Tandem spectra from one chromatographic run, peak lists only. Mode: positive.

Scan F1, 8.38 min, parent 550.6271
550.6254 100
504.5716 12
423.1968 14
381.2182 13
299.1939 12
259.9464 14
251.1314 16
243.9224 11
226.8846 11
164.9238 13

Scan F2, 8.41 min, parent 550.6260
550.6248 100
501.2638 12
413.2570 13
370.1865 12
352.7192 17
314.2718 12
298.3524 22
267.2664 15
245.0975 17
157.8030 13

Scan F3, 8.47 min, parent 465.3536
465.3549 100
422.0729 12
418.3564 12
368.3571 37
353.2272 27
352.2600 11
279.2237 13
242.9516 12
184.9544 12
82.0641 15

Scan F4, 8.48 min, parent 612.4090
612.4087 100
447.2946 13
355.2699 14
282.2765 19
278.9680 13
175.1320 13
158.1028 14
157.1070 13
117.0919 24
65.0082 15

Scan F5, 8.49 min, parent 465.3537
465.3535 100
449.2265 9
368.3463 11
355.2249 8
353.2288 9
311.2952 15
299.1526 9
220.1852 8
211.0464 8
166.0951 8

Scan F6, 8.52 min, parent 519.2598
519.2610 100
439.3002 16
405.2899 13
364.1709 19
320.2094 14
251.0455 29
183.1144 16
177.0869 12
125.0558 14
89.0575 16

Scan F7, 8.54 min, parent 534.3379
534.3351 100
517.8393 16
497.2764 35
441.2104 20
422.2107 44
422.1176 17
364.1835 17
363.1716 22
229.1508 15
219.2041 15

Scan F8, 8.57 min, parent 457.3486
457.3495 100
417.9131 8
413.2688 8
410.1387 9
222.0298 9
214.9776 10
176.0709 9
158.0227 9
149.0986 10
111.0860 8

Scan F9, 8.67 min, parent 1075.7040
686.5377 9
686.4342 36
685.4321 100
663.4450 11
645.4241 9
605.0615 12
414.2664 19
413.3235 13
413.2627 33
117.0989 9

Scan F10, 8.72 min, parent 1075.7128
688.4346 10
687.4402 14
686.4324 38
685.4335 100
607.2060 8
416.2673 9
413.2646 49
401.2740 7
297.2406 9
284.2924 8

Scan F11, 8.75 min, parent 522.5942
522.5942 100
520.4664 10
478.4257 10
431.2623 12
389.2788 12
327.2267 10
238.1111 11
216.0894 12
199.1669 10
180.8349 10

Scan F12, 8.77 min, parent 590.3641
590.3643 100
531.3401 41
530.3379 26
418.2140 28
362.1523 16
327.3562 16
262.1455 16
244.1583 15
238.1509 15
117.0947 15

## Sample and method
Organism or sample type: Escherichia coli
Instrument: maXis
Preparation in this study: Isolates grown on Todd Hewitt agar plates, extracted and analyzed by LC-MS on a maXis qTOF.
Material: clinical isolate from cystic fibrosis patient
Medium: Todd Hewitt agar
Title: CF Strains Todd Hewitt Agar
MassIVE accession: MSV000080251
